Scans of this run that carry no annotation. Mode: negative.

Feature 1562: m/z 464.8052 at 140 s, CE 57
60.273 [28], 63.750 [31], 71.319 [30], 94.110 [31], 126.610 [37], 128.958 [100], 172.266 [36], 452.230 [38]

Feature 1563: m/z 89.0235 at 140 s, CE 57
50.072 [16], 89.023 [100]

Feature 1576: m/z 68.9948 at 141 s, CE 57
51.353 [5], 51.759 [5], 56.443 [5], 68.995 [100]

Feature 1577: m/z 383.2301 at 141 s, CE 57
53.970 [41], 72.994 [45], 128.959 [72], 141.166 [45], 383.231 [100]

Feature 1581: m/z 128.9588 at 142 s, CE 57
50.033 [98], 51.093 [87], 65.816 [100]

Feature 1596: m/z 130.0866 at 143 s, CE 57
111.049 [2], 130.087 [100]

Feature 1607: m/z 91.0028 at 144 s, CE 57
59.433 [97], 62.925 [100]

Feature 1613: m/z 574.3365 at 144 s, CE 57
73.922 [25], 270.962 [27], 472.146 [29], 574.340 [100]

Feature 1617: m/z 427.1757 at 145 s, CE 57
76.459 [55], 105.223 [53], 110.210 [61], 124.646 [57], 162.511 [60], 220.361 [61], 247.112 [100]

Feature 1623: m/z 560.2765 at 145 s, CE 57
136.862 [26], 227.138 [56], 500.203 [30], 516.248 [72], 560.274 [100]

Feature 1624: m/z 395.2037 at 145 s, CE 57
116.071 [9], 127.889 [5], 171.150 [18], 215.140 [100]

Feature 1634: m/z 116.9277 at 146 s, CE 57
73.028 [2], 99.925 [77], 116.928 [100]

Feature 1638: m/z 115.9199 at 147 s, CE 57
66.008 [2], 74.024 [9], 99.925 [79], 115.920 [100]

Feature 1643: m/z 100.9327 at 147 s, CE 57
81.986 [10], 100.933 [100]

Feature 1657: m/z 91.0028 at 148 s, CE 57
51.110 [79], 58.588 [79], 70.470 [91], 75.815 [100]

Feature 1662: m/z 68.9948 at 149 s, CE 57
68.995 [100]

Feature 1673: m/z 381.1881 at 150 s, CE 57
130.087 [7], 136.930 [7], 201.124 [100], 364.302 [7]

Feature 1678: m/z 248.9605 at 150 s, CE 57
112.985 [100]

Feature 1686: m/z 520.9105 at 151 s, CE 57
57.325 [20], 57.597 [20], 70.112 [19], 112.985 [100], 126.406 [19], 138.742 [17], 198.619 [17], 248.961 [43], 302.571 [31]

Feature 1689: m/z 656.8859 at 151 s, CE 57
61.329 [30], 78.319 [29], 106.837 [35], 108.777 [32], 112.985 [100], 116.870 [35], 154.720 [37], 162.699 [34], 172.311 [35], 248.960 [70]

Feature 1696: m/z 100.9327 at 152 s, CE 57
99.925 [100], 99.946 [2], 100.926 [3], 100.933 [14]

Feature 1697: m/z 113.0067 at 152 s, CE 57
59.695 [14], 68.995 [100], 104.934 [15]

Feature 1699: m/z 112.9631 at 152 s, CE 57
68.995 [100], 84.990 [14]

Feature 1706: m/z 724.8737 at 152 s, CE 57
64.376 [30], 112.985 [100], 114.204 [31], 144.229 [41], 187.073 [33], 506.558 [36]

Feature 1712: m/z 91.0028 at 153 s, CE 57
50.106 [86], 62.524 [85], 67.401 [100], 80.576 [91], 87.581 [90]

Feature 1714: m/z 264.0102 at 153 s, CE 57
92.129 [6], 128.034 [100], 196.023 [46], 235.173 [6]

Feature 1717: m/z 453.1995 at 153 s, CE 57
81.056 [4], 112.985 [100], 128.034 [5], 180.973 [25], 182.236 [4], 213.124 [5], 248.960 [38], 435.266 [4], 446.714 [4], 453.198 [13]

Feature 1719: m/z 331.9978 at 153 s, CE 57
53.027 [5], 59.936 [5], 69.037 [6], 70.949 [6], 78.977 [6], 96.877 [5], 128.035 [100], 196.022 [51], 223.194 [5]

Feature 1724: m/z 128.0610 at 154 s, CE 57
82.029 [100], 128.058 [46]

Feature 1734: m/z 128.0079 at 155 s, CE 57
65.008 [69], 80.009 [63], 82.029 [100], 128.006 [78]

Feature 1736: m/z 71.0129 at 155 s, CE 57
57.496 [26], 71.013 [100]

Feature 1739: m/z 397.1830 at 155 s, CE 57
116.071 [27], 147.665 [21], 173.092 [41], 217.119 [100]

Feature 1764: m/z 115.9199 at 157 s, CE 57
56.030 [4], 99.925 [70], 115.920 [100]

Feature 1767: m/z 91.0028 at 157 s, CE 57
50.923 [90], 63.025 [92], 66.217 [83], 84.495 [100], 84.738 [90]

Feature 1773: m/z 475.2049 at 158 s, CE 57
54.951 [58], 70.092 [55], 75.092 [62], 107.062 [60], 116.027 [63], 207.988 [63], 259.129 [100]

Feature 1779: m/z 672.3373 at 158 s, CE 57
59.974 [19], 113.071 [32], 119.897 [22], 180.113 [23], 397.079 [22], 517.237 [19], 669.792 [25], 672.341 [100]

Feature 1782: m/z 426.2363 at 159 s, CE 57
113.071 [21], 127.050 [7], 141.143 [7], 180.114 [21], 197.033 [8], 242.116 [9], 426.236 [100]

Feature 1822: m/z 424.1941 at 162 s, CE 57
56.500 [21], 99.925 [100], 111.454 [27], 179.056 [23], 244.977 [25]

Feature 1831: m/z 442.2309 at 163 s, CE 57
100.919 [6], 113.071 [13], 169.098 [7], 180.114 [29], 198.125 [11], 442.231 [100]

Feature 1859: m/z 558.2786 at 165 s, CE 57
50.958 [16], 61.912 [15], 127.088 [15], 132.111 [16], 178.178 [17], 365.361 [17], 371.818 [15], 405.212 [14], 503.765 [18], 514.251 [19], 558.279 [100]

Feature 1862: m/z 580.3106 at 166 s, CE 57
74.047 [19], 78.972 [18], 231.243 [18], 265.930 [21], 361.684 [19], 371.743 [23], 397.427 [19], 580.312 [100]

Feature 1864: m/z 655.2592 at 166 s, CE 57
67.037 [14], 84.951 [14], 127.073 [14], 128.035 [19], 156.833 [14], 451.372 [15], 467.136 [15], 655.258 [100]

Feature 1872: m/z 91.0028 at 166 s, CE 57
65.817 [90], 84.247 [100]

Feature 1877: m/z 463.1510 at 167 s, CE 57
115.002 [18], 127.051 [34], 132.030 [30], 248.910 [17], 347.143 [22], 348.122 [40], 372.065 [18], 463.149 [100]

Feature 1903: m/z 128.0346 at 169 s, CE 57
82.029 [3], 128.035 [100]

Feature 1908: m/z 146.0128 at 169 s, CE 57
102.055 [100], 128.035 [42]

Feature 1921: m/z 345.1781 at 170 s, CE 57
57.051 [19], 59.013 [25], 65.973 [20], 69.944 [23], 80.964 [46], 127.051 [40], 128.035 [36], 140.082 [29], 142.881 [23], 145.062 [35], 169.097 [34], 232.011 [20], 315.166 [64], 345.179 [100]

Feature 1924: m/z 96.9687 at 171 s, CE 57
78.958 [100], 96.969 [12]

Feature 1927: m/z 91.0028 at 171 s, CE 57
51.801 [81], 59.972 [100], 73.249 [88], 88.210 [82]

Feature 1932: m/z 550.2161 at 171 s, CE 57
63.940 [53], 259.924 [53], 273.930 [62], 305.685 [68], 330.198 [56], 434.742 [74], 550.211 [100]

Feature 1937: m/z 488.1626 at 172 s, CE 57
67.402 [13], 102.055 [27], 128.034 [23], 146.045 [100], 213.484 [16]

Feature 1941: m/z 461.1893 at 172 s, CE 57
70.979 [15], 128.034 [16], 306.210 [20], 332.147 [17], 443.178 [48], 454.998 [21], 461.189 [100]

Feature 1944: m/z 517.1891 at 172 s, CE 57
74.024 [26], 131.046 [22], 175.071 [100], 485.565 [17]

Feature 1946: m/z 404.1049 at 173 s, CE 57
51.267 [3], 61.987 [100], 73.789 [3], 97.737 [3], 112.660 [3], 129.634 [3], 136.340 [5], 229.721 [4], 341.713 [4]

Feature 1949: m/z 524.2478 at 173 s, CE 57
80.005 [83], 111.845 [78], 116.852 [100], 134.970 [91], 149.114 [81], 236.077 [97], 323.008 [94], 418.017 [86]

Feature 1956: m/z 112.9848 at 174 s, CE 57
68.995 [100], 112.985 [4]

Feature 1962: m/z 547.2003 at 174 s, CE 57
74.390 [78], 75.531 [78], 79.387 [61], 84.011 [76], 85.429 [77], 89.759 [75], 117.975 [70], 138.111 [83], 180.268 [74], 302.579 [100]

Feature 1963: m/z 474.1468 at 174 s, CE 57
88.039 [27], 104.932 [8], 132.029 [100], 184.062 [8]

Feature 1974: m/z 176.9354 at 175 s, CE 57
78.958 [100], 158.925 [15], 176.935 [14]

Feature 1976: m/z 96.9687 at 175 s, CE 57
78.958 [100], 96.969 [11]

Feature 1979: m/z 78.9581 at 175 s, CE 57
62.963 [1], 78.958 [100]

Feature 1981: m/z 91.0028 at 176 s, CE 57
52.123 [100], 66.526 [86], 86.116 [87]

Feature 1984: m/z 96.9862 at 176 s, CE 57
78.958 [100]

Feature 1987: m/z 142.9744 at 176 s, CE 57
55.885 [80], 62.657 [81], 72.681 [100], 87.227 [83]

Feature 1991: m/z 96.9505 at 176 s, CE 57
78.958 [100]

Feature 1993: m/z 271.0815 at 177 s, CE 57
78.958 [91], 96.969 [100]

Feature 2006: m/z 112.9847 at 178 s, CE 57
68.995 [100], 112.985 [4]

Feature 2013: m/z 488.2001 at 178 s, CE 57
52.667 [17], 69.150 [17], 371.628 [21], 409.699 [18], 488.201 [100]

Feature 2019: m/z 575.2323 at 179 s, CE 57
58.897 [56], 77.028 [66], 128.911 [76], 247.258 [75], 271.320 [79], 368.000 [67], 378.094 [75], 384.885 [64], 395.114 [69], 575.233 [100]

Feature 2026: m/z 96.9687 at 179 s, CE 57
78.958 [100], 96.969 [11]

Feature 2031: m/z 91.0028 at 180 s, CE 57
67.530 [85], 69.438 [88], 80.138 [95], 82.396 [100]

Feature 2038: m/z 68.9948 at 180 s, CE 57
67.778 [5], 68.995 [100]

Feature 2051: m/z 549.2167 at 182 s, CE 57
54.925 [40], 528.349 [42], 530.668 [42], 549.215 [100]

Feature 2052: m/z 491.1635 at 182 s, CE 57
82.930 [67], 104.942 [82], 194.804 [74], 301.892 [73], 445.273 [100]

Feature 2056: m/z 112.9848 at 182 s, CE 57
68.995 [100], 112.985 [4]

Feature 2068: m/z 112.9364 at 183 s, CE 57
63.961 [2], 68.995 [51], 79.956 [40], 112.936 [100]

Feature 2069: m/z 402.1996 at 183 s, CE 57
84.008 [30], 113.907 [32], 150.820 [29], 402.200 [100]

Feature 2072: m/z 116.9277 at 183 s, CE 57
73.028 [7], 99.925 [68], 105.711 [4], 116.928 [100]

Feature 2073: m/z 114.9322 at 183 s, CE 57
65.961 [2], 75.064 [2], 79.957 [22], 81.952 [19], 104.932 [2], 114.932 [100]

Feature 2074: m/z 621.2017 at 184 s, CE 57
90.007 [96], 154.958 [94], 244.024 [100], 570.771 [99]

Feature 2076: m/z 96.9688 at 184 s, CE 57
78.958 [100], 79.956 [25]

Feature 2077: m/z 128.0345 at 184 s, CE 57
84.016 [35], 111.931 [32], 128.035 [100]

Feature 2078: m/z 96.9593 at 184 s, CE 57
78.958 [46], 79.956 [22], 96.959 [100]

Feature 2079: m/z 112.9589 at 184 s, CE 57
63.962 [3], 68.995 [26], 79.956 [100], 112.959 [5]

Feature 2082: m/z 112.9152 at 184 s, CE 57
63.961 [5], 68.995 [27], 79.956 [100], 112.914 [6]

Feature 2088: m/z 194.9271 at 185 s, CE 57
79.956 [6], 96.959 [100]

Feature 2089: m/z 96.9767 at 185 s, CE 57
78.958 [43], 79.956 [100]

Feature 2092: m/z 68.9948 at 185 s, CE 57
55.921 [5], 56.244 [5], 59.952 [5], 64.515 [5], 68.995 [100]

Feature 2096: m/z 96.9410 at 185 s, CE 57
78.958 [38], 79.956 [100]

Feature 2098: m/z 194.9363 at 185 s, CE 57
79.956 [6], 96.959 [100]

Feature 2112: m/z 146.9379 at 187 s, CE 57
58.018 [37], 69.935 [35], 75.007 [46], 87.008 [45], 102.948 [100], 109.922 [39]

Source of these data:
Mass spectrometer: Thermo Q Exactive HF hybrid Orbitrap
Run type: pooled QC
Sample: sample source: bacterial growth media; chromatography: HILIC; ACQUITY UPLC BEH Amide (150 x 2.1mm,1.7um); material: Media; factor: Pool
Study: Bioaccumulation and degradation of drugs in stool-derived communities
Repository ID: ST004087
